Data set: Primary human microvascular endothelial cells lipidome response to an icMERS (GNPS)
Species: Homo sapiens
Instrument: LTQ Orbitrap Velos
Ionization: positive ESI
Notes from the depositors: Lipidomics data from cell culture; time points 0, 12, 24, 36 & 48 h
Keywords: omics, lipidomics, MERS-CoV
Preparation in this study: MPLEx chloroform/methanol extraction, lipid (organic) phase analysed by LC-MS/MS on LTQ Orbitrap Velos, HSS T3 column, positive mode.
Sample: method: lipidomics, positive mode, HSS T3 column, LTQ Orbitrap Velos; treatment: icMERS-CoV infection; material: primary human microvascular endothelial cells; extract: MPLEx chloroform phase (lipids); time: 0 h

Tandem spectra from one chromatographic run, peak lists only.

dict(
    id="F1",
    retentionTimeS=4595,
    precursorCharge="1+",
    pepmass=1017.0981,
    mz=np.array([982.252, 1000.247]),
    relInt=np.array([3, 100])
)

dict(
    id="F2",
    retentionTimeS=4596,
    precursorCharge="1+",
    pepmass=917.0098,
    mz=np.array([617.862, 871.089, 882.215, 883.121, 899.104, 900.110]),
    relInt=np.array([3, 2, 5, 2, 37, 100])
)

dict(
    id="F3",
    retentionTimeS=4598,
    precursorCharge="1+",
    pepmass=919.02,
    mz=np.array([239.203, 549.065, 579.020, 590.718, 596.827, 606.560, 610.678, 634.821, 647.586, 675.777, 680.848, 718.837, 733.713, 799.598, 818.702, 858.748, 872.999, 883.818, 885.091, 900.479, 901.269, 902.114]),
    relInt=np.array([3, 4, 4, 2, 3, 3, 3, 3, 3, 3, 3, 4, 3, 4, 3, 3, 5, 5, 3, 15, 33, 100])
)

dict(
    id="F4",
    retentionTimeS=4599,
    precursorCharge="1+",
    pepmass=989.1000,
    mz=np.array([281.258, 324.251, 338.354, 370.360, 376.876, 603.616, 607.788, 633.721, 648.844, 689.803, 691.334, 715.770, 717.709, 761.652, 842.223, 860.214, 884.901, 918.818, 926.238, 954.054, 971.078, 972.063]),
    relInt=np.array([2, 2, 3, 2, 3, 4, 3, 8, 4, 11, 4, 4, 8, 3, 3, 2, 6, 3, 2, 3, 27, 100])
)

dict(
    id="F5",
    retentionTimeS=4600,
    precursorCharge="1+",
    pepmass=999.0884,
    mz=np.array([340.368, 536.630, 620.712, 732.953, 831.126, 880.221, 901.182, 915.163, 925.140, 938.785, 941.132, 942.307, 943.332, 948.928, 957.060, 963.185, 964.228, 965.045, 967.184, 980.068, 981.166, 982.102]),
    relInt=np.array([5, 4, 6, 4, 6, 3, 16, 6, 4, 3, 11, 4, 11, 4, 9, 12, 28, 5, 9, 5, 100, 69])
)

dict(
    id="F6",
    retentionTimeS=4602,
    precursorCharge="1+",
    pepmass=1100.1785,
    mz=np.array([325.021, 687.717, 689.736, 715.775, 717.945, 732.159, 739.795, 799.947, 801.911, 827.951, 829.917, 1009.142, 1025.303, 1043.264, 1045.169, 1048.285, 1059.246, 1065.584, 1066.304, 1082.618, 1083.267, 1084.164]),
    relInt=np.array([5, 14, 20, 7, 9, 5, 5, 5, 24, 5, 9, 4, 4, 4, 11, 45, 6, 15, 71, 8, 50, 100])
)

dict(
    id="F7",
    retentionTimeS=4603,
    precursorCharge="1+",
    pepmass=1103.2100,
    mz=np.array([1067.209, 1068.323, 1085.282, 1086.356]),
    relInt=np.array([10, 8, 100, 3])
)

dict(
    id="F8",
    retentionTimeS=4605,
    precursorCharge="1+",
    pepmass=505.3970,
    mz=np.array([125.154, 151.046, 179.204, 195.185, 225.106, 253.193, 313.213, 319.298, 330.294, 365.229, 381.313, 393.460, 413.195, 424.196, 429.391, 441.330, 445.452, 447.305, 459.285, 460.749, 487.542, 488.434]),
    relInt=np.array([6, 6, 10, 11, 8, 11, 10, 7, 6, 12, 8, 6, 6, 9, 9, 9, 11, 10, 7, 8, 100, 75])
)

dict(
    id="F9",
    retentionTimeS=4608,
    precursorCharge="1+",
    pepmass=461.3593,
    mz=np.array([85.100, 99.106, 141.063, 149.059, 155.118, 167.055, 289.093, 301.695, 303.221, 307.132, 321.315, 403.367, 443.387, 444.185, 452.914]),
    relInt=np.array([39, 45, 100, 6, 60, 3, 89, 4, 97, 36, 31, 2, 12, 6, 2])
)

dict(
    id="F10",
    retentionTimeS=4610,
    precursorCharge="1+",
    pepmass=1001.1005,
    mz=np.array([269.260, 328.191, 356.414, 384.833, 523.807, 585.889, 594.560, 667.741, 678.839, 730.231, 861.089, 888.168, 903.207, 908.131, 945.219, 948.182, 960.181, 964.041, 965.476, 966.128, 983.111, 984.165]),
    relInt=np.array([5, 3, 2, 3, 2, 3, 3, 3, 5, 3, 4, 3, 8, 2, 3, 4, 2, 4, 8, 26, 51, 100])
)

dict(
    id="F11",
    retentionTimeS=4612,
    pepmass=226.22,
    mz=np.array([97.931, 114.113, 122.131, 136.112, 137.120, 138.150, 151.161, 153.080, 164.128, 166.172, 169.159, 170.105, 185.068, 186.228, 208.264, 209.237]),
    relInt=np.array([6, 2, 2, 11, 2, 18, 4, 3, 25, 47, 87, 9, 5, 3, 100, 52])
)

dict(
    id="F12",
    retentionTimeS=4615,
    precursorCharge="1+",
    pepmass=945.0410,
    mz=np.array([926.692, 927.930]),
    relInt=np.array([10, 100])
)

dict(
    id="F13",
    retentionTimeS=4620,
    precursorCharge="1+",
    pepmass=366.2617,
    mz=np.array([125.128, 165.197, 182.878, 184.161, 256.990, 292.351, 297.358, 306.154, 308.339, 309.013, 310.382, 311.253, 320.658, 322.372, 331.363, 334.080, 338.191, 340.157, 348.340, 349.381, 350.192, 354.194]),
    relInt=np.array([2, 3, 3, 5, 3, 3, 7, 3, 25, 100, 8, 13, 4, 9, 11, 3, 3, 25, 28, 31, 3, 2])
)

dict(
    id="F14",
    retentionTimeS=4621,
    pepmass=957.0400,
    mz=np.array([921.139, 922.002, 938.253, 939.141, 940.024]),
    relInt=np.array([4, 27, 2, 24, 100])
)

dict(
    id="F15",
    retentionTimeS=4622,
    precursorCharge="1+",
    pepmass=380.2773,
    mz=np.array([106.129, 148.036, 166.076, 233.275, 255.037, 263.270, 269.307, 281.294, 300.256, 308.232, 319.283, 320.216, 321.044, 322.248, 335.149, 338.337, 344.138, 351.141, 352.230, 353.331, 362.243, 363.325]),
    relInt=np.array([13, 11, 8, 8, 12, 12, 19, 11, 9, 8, 9, 36, 11, 15, 12, 8, 23, 11, 20, 10, 100, 42])
)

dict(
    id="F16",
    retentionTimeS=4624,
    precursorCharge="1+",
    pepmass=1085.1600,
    mz=np.array([1011.253, 1032.209, 1050.145, 1067.220, 1068.195]),
    relInt=np.array([6, 14, 100, 11, 38])
)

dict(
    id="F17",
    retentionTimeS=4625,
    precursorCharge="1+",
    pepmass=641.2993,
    mz=np.array([340.105, 365.334, 524.706, 533.892, 583.515, 594.550, 621.824, 623.638, 624.333, 625.311]),
    relInt=np.array([33, 3, 7, 3, 3, 2, 7, 34, 100, 5])
)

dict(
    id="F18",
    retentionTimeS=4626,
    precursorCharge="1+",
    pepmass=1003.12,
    mz=np.array([293.325, 302.798, 357.347, 370.457, 396.211, 468.560, 554.770, 645.693, 647.922, 663.719, 751.741, 884.020, 899.104, 929.234, 932.122, 965.353, 967.232, 968.034, 969.290, 984.552, 985.530, 986.264]),
    relInt=np.array([5, 8, 5, 8, 5, 6, 9, 9, 5, 7, 8, 5, 6, 9, 9, 6, 10, 17, 5, 12, 34, 100])
)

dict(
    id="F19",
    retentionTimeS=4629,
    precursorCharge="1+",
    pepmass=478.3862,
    mz=np.array([168.091, 171.063, 190.097, 241.250, 293.209, 308.313, 309.209, 349.309, 391.289, 392.243, 393.178, 417.332, 418.019, 419.305, 420.181, 421.360, 442.345, 443.450, 447.356, 460.403, 461.306, 462.348]),
    relInt=np.array([11, 9, 6, 4, 14, 6, 15, 5, 20, 5, 8, 5, 5, 7, 21, 10, 4, 7, 8, 100, 38, 16])
)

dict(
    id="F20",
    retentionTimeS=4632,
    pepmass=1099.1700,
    mz=np.array([1043.351, 1046.276, 1063.619, 1064.353, 1081.486, 1082.260]),
    relInt=np.array([2, 2, 3, 18, 22, 100])
)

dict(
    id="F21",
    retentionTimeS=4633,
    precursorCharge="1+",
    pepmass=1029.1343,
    mz=np.array([253.257, 370.429, 421.337, 564.696, 622.631, 645.029, 690.829, 691.874, 777.627, 866.083, 939.259, 945.082, 971.197, 983.821, 987.368, 993.057, 994.007, 995.217, 998.775, 1011.174, 1012.126]),
    relInt=np.array([2, 9, 2, 3, 2, 2, 2, 2, 4, 3, 2, 3, 3, 3, 2, 5, 4, 3, 3, 50, 100])
)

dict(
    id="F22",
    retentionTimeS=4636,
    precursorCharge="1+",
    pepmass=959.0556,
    mz=np.array([646.810, 647.842, 941.092, 942.086]),
    relInt=np.array([21, 13, 51, 100])
)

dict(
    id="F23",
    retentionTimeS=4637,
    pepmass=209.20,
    mz=np.array([139.169, 149.027, 166.981, 191.155]),
    relInt=np.array([11, 100, 63, 90])
)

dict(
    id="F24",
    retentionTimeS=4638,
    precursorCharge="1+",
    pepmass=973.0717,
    mz=np.array([300.321, 462.537, 469.337, 591.249, 608.876, 635.235, 685.937, 720.972, 728.782, 819.051, 860.270, 875.084, 880.359, 900.997, 913.179, 919.918, 936.643, 937.404, 938.046, 941.237, 955.236, 956.140]),
    relInt=np.array([39, 13, 14, 13, 19, 16, 16, 24, 36, 34, 23, 20, 18, 23, 20, 18, 34, 13, 23, 14, 85, 100])
)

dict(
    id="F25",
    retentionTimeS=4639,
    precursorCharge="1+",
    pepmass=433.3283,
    mz=np.array([85.050, 127.089, 141.125, 149.098, 275.141, 287.915, 289.061, 293.180, 307.131, 320.918, 322.147, 322.892, 373.416, 375.077, 376.981, 397.280, 415.397, 416.199]),
    relInt=np.array([46, 86, 80, 24, 100, 6, 91, 38, 27, 7, 3, 4, 3, 2, 2, 2, 11, 6])
)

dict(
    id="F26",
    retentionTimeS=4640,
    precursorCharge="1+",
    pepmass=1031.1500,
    mz=np.array([232.271, 291.040, 300.237, 324.042, 356.380, 371.885, 396.921, 580.916, 582.723, 683.704, 890.165, 902.076, 906.534, 949.914, 968.222, 985.201, 995.074, 1003.962, 1012.580, 1013.489, 1014.212, 1022.272]),
    relInt=np.array([2, 3, 6, 2, 9, 2, 2, 3, 4, 3, 3, 2, 4, 2, 8, 4, 4, 5, 7, 67, 100, 2])
)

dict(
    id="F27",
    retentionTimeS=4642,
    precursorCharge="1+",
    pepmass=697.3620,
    mz=np.array([221.177, 305.331, 311.340, 323.301, 340.019, 496.533, 552.538, 567.724, 580.682, 678.857, 679.688, 680.315, 689.084]),
    relInt=np.array([2, 22, 3, 100, 24, 3, 4, 3, 13, 10, 24, 75, 2])
)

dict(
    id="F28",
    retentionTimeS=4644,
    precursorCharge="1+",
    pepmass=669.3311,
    mz=np.array([277.170, 283.320, 295.228, 295.830, 340.019, 538.411, 551.438, 552.643, 650.945, 652.258]),
    relInt=np.array([8, 2, 66, 2, 24, 2, 3, 11, 19, 100])
)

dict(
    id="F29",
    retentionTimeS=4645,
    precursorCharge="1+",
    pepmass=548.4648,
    mz=np.array([151.123, 179.028, 211.218, 265.173, 285.331, 296.247, 308.293, 313.200, 348.398, 387.355, 446.369, 449.288, 461.098, 475.367, 485.434, 488.279, 490.405, 491.412, 492.423, 529.237, 530.637, 531.362]),
    relInt=np.array([9, 9, 12, 9, 8, 15, 9, 35, 10, 9, 10, 9, 10, 13, 9, 10, 100, 8, 8, 9, 64, 16])
)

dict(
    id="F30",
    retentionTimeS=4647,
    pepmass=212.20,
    mz=np.array([57.971, 109.134, 118.079, 124.056, 128.047, 136.181, 138.131, 152.201, 154.184, 155.194, 166.197, 169.206, 170.194, 170.971, 179.223, 183.217, 185.120, 195.211, 195.962]),
    relInt=np.array([57, 6, 2, 6, 4, 16, 2, 100, 6, 14, 65, 22, 20, 3, 15, 11, 4, 57, 4])
)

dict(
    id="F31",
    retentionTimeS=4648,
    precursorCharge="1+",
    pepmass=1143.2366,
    mz=np.array([367.176, 536.508, 630.778, 661.842, 775.034, 843.044, 889.673, 891.628, 903.061, 907.616, 961.064, 1025.153, 1045.041, 1066.296, 1067.320, 1084.280, 1090.295, 1101.217, 1108.435, 1111.292, 1125.182, 1126.268]),
    relInt=np.array([9, 9, 13, 10, 19, 8, 18, 22, 14, 13, 13, 10, 10, 15, 18, 16, 24, 9, 28, 9, 100, 63])
)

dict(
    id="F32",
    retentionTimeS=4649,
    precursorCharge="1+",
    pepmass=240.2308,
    mz=np.array([72.035, 83.941, 109.113, 123.166, 124.090, 135.068, 138.167, 143.041, 155.164, 157.135, 180.233, 181.222, 182.187, 198.148, 206.251, 207.221, 208.196, 211.270, 220.281, 222.249, 223.200, 224.204]),
    relInt=np.array([31, 5, 5, 17, 11, 5, 6, 6, 24, 6, 83, 97, 67, 13, 6, 34, 6, 9, 5, 100, 89, 8])
)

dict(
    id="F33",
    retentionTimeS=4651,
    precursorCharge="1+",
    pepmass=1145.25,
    mz=np.array([470.234, 664.794, 676.709, 780.294, 799.323, 862.900, 892.829, 893.684, 997.138, 1032.172, 1033.228, 1045.460, 1047.177, 1069.553, 1074.174, 1089.366, 1092.584, 1103.901, 1105.301, 1127.370, 1128.271, 1143.311]),
    relInt=np.array([5, 7, 6, 5, 9, 6, 8, 12, 7, 6, 7, 7, 6, 12, 5, 8, 11, 6, 5, 100, 5, 11])
)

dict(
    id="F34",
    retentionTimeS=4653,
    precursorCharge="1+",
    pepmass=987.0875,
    mz=np.array([310.242, 407.200, 433.720, 631.802, 653.222, 659.761, 687.788, 712.808, 715.799, 716.903, 747.684, 871.916, 930.084, 941.235, 947.393, 950.255, 950.878, 951.899, 957.195, 968.540, 969.497, 970.189]),
    relInt=np.array([4, 2, 4, 4, 2, 5, 9, 3, 2, 2, 2, 5, 3, 4, 2, 3, 2, 6, 4, 15, 31, 100])
)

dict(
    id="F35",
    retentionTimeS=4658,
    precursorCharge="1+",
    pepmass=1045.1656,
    mz=np.array([344.668, 385.455, 605.768, 692.095, 792.161, 806.991, 836.065, 849.058, 851.227, 853.727, 921.214, 923.299, 941.165, 960.670, 989.129, 1005.459, 1009.386, 1010.160, 1011.403, 1027.260, 1028.161, 1045.169]),
    relInt=np.array([5, 4, 7, 4, 5, 8, 4, 5, 5, 6, 4, 6, 11, 4, 4, 4, 18, 7, 6, 26, 74, 100])
)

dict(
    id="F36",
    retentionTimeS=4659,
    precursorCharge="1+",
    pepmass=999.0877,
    mz=np.array([91.999, 97.100, 97.971, 102.934, 107.003, 132.913, 236.182, 297.745, 298.177, 426.490, 455.188, 515.143, 530.391, 757.633, 811.634, 981.065, 999.086]),
    relInt=np.array([4, 5, 4, 4, 4, 5, 4, 4, 5, 4, 5, 4, 4, 5, 5, 7, 100])
)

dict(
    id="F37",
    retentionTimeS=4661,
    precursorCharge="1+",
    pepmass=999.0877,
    mz=np.array([281.276, 561.732, 620.738, 703.758, 729.806, 730.905, 771.935, 782.002, 784.789, 814.060, 814.928, 868.179, 901.342, 906.040, 941.298, 957.222, 963.341, 964.278, 969.359, 981.203, 982.209, 982.992]),
    relInt=np.array([3, 3, 3, 3, 3, 2, 4, 3, 3, 3, 3, 3, 4, 2, 3, 3, 8, 28, 3, 44, 100, 4])
)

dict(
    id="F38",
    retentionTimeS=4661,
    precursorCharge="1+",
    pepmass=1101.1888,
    mz=np.array([99.008, 104.061, 201.126, 234.220, 285.688, 297.210, 335.315, 338.408, 559.941, 617.061, 618.925, 638.233, 764.118, 937.298, 947.669, 1101.192]),
    relInt=np.array([25, 31, 100, 31, 32, 35, 29, 31, 36, 33, 30, 28, 31, 33, 34, 87])
)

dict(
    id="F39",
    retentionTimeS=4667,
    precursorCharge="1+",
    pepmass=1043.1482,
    mz=np.array([237.202, 239.198, 283.332, 342.395, 375.418, 447.349, 520.803, 615.851, 674.762, 676.919, 692.682, 715.686, 746.057, 789.459, 925.932, 956.345, 1001.290, 1007.217, 1008.348, 1025.145, 1026.216, 1032.096]),
    relInt=np.array([3, 3, 2, 3, 3, 2, 4, 2, 2, 3, 3, 4, 2, 5, 2, 3, 2, 6, 8, 40, 100, 5])
)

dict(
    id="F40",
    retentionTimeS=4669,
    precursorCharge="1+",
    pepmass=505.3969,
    mz=np.array([121.155, 123.134, 133.117, 150.988, 165.192, 235.280, 283.096, 295.284, 355.093, 362.437, 365.726, 387.364, 400.310, 429.203, 434.822, 445.440, 469.438, 477.454, 487.490, 488.348, 489.429, 497.138]),
    relInt=np.array([14, 10, 8, 11, 11, 11, 20, 8, 9, 9, 18, 13, 13, 22, 12, 15, 19, 14, 100, 59, 14, 36])
)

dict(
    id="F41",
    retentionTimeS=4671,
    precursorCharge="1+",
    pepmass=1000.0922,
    mz=np.array([313.165, 403.273, 421.296, 511.703, 534.772, 552.833, 567.679, 714.908, 807.976, 827.625, 831.814, 845.034, 886.245, 900.515, 912.955, 941.540, 955.316, 965.309, 966.248, 971.010, 983.102, 984.245]),
    relInt=np.array([4, 2, 3, 3, 4, 3, 3, 3, 4, 3, 3, 2, 3, 4, 5, 3, 4, 3, 10, 3, 60, 100])
)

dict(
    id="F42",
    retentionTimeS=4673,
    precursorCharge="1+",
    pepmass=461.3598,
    mz=np.array([83.104, 85.091, 99.084, 113.118, 141.102, 149.073, 155.145, 167.027, 287.294, 289.171, 301.355, 303.164, 307.157, 307.935, 321.215, 443.344, 444.237]),
    relInt=np.array([9, 46, 49, 14, 99, 12, 71, 3, 3, 100, 3, 83, 50, 2, 37, 11, 3])
)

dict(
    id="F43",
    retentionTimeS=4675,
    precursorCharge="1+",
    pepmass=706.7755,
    mz=np.array([184.046, 282.322, 296.337, 324.363, 338.389, 339.345, 538.667, 548.669, 549.745, 552.626, 576.726, 577.717, 578.728, 579.840, 594.752, 595.683, 618.748, 619.821, 648.850, 662.795, 688.757, 706.765]),
    relInt=np.array([8, 42, 10, 7, 71, 10, 30, 68, 9, 8, 100, 38, 40, 9, 21, 6, 17, 5, 6, 5, 4, 43])
)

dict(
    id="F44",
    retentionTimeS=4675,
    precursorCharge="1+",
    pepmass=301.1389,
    mz=np.array([240.231, 245.079, 282.314, 283.317, 301.139]),
    relInt=np.array([6, 1, 12, 3, 100])
)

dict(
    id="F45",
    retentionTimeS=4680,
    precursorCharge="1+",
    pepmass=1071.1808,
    mz=np.array([300.265, 309.267, 365.012, 665.414, 715.527, 739.869, 748.970, 758.865, 781.840, 796.808, 828.773, 928.889, 985.122, 987.083, 1011.294, 1013.247, 1028.047, 1036.155, 1052.425, 1053.305, 1054.130, 1071.193]),
    relInt=np.array([5, 7, 4, 4, 4, 3, 3, 4, 6, 4, 4, 3, 4, 5, 4, 3, 4, 10, 19, 62, 100, 72])
)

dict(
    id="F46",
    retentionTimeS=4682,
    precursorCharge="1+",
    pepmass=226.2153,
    mz=np.array([57.973, 98.111, 100.133, 124.166, 126.132, 127.146, 136.117, 142.962, 151.156, 163.184, 164.202, 167.180, 168.159, 171.184, 184.165, 185.113, 186.032, 192.052, 193.178, 194.246, 208.238, 209.240]),
    relInt=np.array([26, 5, 54, 7, 3, 7, 5, 3, 3, 3, 26, 20, 14, 7, 11, 22, 10, 14, 17, 14, 100, 32])
)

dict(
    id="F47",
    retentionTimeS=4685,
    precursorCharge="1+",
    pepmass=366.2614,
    mz=np.array([170.191, 198.177, 279.248, 309.089, 310.131, 311.378, 322.235, 331.410, 338.131, 340.190, 348.396, 349.342]),
    relInt=np.array([7, 3, 4, 100, 3, 3, 11, 10, 2, 29, 26, 30])
)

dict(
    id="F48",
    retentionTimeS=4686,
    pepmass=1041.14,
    mz=np.array([370.328, 491.654, 535.208, 556.444, 631.772, 729.857, 747.016, 772.893, 842.100, 923.500, 943.343, 967.172, 982.231, 984.254, 995.276, 996.252, 1005.145, 1006.280, 1007.331, 1023.281, 1024.328, 1039.220]),
    relInt=np.array([3, 2, 3, 2, 4, 3, 3, 4, 3, 2, 4, 3, 3, 7, 4, 3, 6, 20, 2, 41, 100, 3])
)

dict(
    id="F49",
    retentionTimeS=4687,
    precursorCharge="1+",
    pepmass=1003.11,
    mz=np.array([284.307, 380.355, 438.505, 551.722, 603.532, 661.830, 664.619, 672.126, 703.758, 705.488, 801.634, 809.786, 821.061, 872.924, 874.038, 898.291, 901.288, 913.265, 975.417, 985.088, 986.283, 995.073]),
    relInt=np.array([8, 9, 15, 10, 9, 9, 12, 12, 13, 15, 13, 8, 10, 14, 16, 16, 10, 10, 11, 100, 80, 22])
)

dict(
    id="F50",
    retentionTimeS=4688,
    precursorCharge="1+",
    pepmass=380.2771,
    mz=np.array([136.894, 155.000, 197.098, 204.251, 212.084, 249.312, 261.276, 268.315, 281.347, 283.262, 285.279, 300.349, 315.345, 320.343, 321.189, 322.373, 324.238, 336.338, 338.378, 352.388, 362.398, 363.305]),
    relInt=np.array([7, 7, 8, 8, 7, 6, 13, 6, 11, 6, 8, 8, 7, 33, 7, 9, 26, 8, 21, 8, 100, 52])
)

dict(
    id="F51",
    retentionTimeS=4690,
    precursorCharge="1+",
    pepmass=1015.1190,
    mz=np.array([279.350, 298.246, 390.358, 510.365, 558.813, 659.827, 687.562, 700.693, 713.651, 715.809, 759.850, 773.934, 784.017, 816.358, 823.774, 922.375, 963.404, 969.362, 979.624, 981.245, 997.274, 998.270]),
    relInt=np.array([8, 9, 8, 20, 8, 8, 31, 9, 9, 34, 16, 17, 8, 11, 9, 11, 8, 15, 8, 17, 86, 100])
)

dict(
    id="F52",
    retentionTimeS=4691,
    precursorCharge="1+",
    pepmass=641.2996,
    mz=np.array([340.109, 524.720, 596.326, 622.270, 622.875, 624.253]),
    relInt=np.array([19, 6, 3, 5, 7, 100])
)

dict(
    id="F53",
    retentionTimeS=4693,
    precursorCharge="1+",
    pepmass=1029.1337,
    mz=np.array([211.084, 225.257, 267.265, 412.467, 967.371, 969.156, 992.075, 994.427, 998.892, 1009.078, 1009.928, 1010.538, 1011.552, 1012.185]),
    relInt=np.array([4, 5, 2, 3, 2, 3, 3, 3, 3, 2, 3, 8, 46, 100])
)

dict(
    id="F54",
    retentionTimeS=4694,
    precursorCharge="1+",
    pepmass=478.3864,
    mz=np.array([102.127, 103.130, 109.102, 118.970, 134.046, 135.999, 137.909, 167.993, 225.768, 263.900, 304.904, 322.913, 360.837, 419.850, 450.543, 463.178, 465.493]),
    relInt=np.array([44, 8, 8, 7, 6, 7, 6, 64, 6, 20, 25, 29, 60, 100, 6, 6, 8])
)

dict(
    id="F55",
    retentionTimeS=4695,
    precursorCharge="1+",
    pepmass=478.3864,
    mz=np.array([102.121, 168.164, 229.139, 254.190, 282.707, 311.694, 364.105, 366.269, 382.201, 390.311, 396.425, 401.492, 406.230, 414.447, 418.202, 421.226, 433.346, 435.326, 442.522, 460.346, 461.222, 462.337]),
    relInt=np.array([24, 6, 5, 5, 6, 10, 5, 5, 11, 5, 7, 5, 5, 6, 24, 10, 6, 5, 12, 100, 80, 5])
)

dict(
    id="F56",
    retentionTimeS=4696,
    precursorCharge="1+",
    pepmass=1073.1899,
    mz=np.array([293.344, 295.145, 337.276, 356.407, 464.912, 648.938, 675.858, 690.083, 717.794, 744.023, 777.129, 833.697, 951.497, 980.279, 1010.473, 1028.878, 1038.470, 1039.849, 1053.675, 1054.706, 1055.560, 1056.361]),
    relInt=np.array([4, 4, 3, 9, 4, 3, 3, 5, 4, 4, 3, 3, 5, 3, 3, 4, 3, 3, 6, 24, 44, 100])
)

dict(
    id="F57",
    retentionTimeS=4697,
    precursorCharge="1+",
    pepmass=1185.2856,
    mz=np.array([569.685, 636.136, 764.837, 808.958, 821.930, 890.980, 906.037, 971.018, 1025.303, 1030.784, 1055.525, 1126.239, 1129.537, 1132.420, 1136.295, 1138.639, 1142.330, 1150.435, 1157.066, 1167.209, 1168.402, 1170.359]),
    relInt=np.array([6, 8, 7, 6, 9, 15, 8, 6, 7, 8, 9, 7, 9, 15, 7, 13, 8, 44, 7, 100, 98, 7])
)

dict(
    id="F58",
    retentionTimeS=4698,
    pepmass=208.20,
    mz=np.array([100.111, 152.141, 166.159, 182.189, 202.806, 206.189]),
    relInt=np.array([100, 29, 46, 72, 26, 28])
)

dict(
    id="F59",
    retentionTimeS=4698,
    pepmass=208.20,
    mz=np.array([100.110, 149.057, 167.094, 168.033, 173.108, 180.217, 186.078, 191.163]),
    relInt=np.array([36, 47, 19, 18, 10, 97, 6, 100])
)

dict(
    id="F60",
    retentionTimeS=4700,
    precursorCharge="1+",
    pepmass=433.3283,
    mz=np.array([83.106, 123.099, 127.114, 141.098, 148.964, 275.084, 287.950, 289.136, 293.226, 307.254, 320.868, 323.084, 373.304, 375.295, 415.475, 416.379, 424.886]),
    relInt=np.array([3, 2, 85, 75, 23, 96, 6, 100, 25, 35, 9, 4, 3, 3, 16, 9, 3])
)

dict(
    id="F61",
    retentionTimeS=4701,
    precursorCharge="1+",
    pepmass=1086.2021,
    mz=np.array([245.163, 328.671, 357.258, 495.115, 595.771, 779.275, 801.746, 834.732, 858.911, 968.414, 988.224, 998.910, 1018.516, 1023.376, 1028.078, 1032.311, 1052.137, 1067.265, 1068.533, 1069.386, 1070.304, 1071.347]),
    relInt=np.array([6, 5, 17, 6, 5, 6, 8, 16, 8, 10, 12, 5, 7, 5, 5, 5, 21, 6, 19, 25, 100, 10])
)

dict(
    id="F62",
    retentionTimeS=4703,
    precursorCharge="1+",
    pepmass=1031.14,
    mz=np.array([231.241, 309.040, 354.403, 355.241, 382.962, 521.638, 552.830, 564.588, 566.768, 580.513, 647.652, 708.980, 717.673, 732.684, 930.169, 946.962, 953.702, 976.078, 979.148, 1011.703, 1013.110, 1014.236]),
    relInt=np.array([4, 5, 3, 4, 5, 3, 3, 4, 3, 5, 4, 5, 4, 3, 3, 3, 4, 4, 5, 4, 23, 100])
)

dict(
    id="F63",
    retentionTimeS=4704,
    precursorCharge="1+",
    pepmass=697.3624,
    mz=np.array([151.075, 209.214, 311.305, 323.319, 339.946, 426.695, 432.430, 441.288, 573.537, 580.749, 626.328, 639.510, 644.397, 655.422, 661.477, 678.724, 679.691, 680.411]),
    relInt=np.array([2, 3, 2, 100, 28, 2, 2, 3, 3, 12, 2, 3, 4, 2, 2, 10, 27, 66])
)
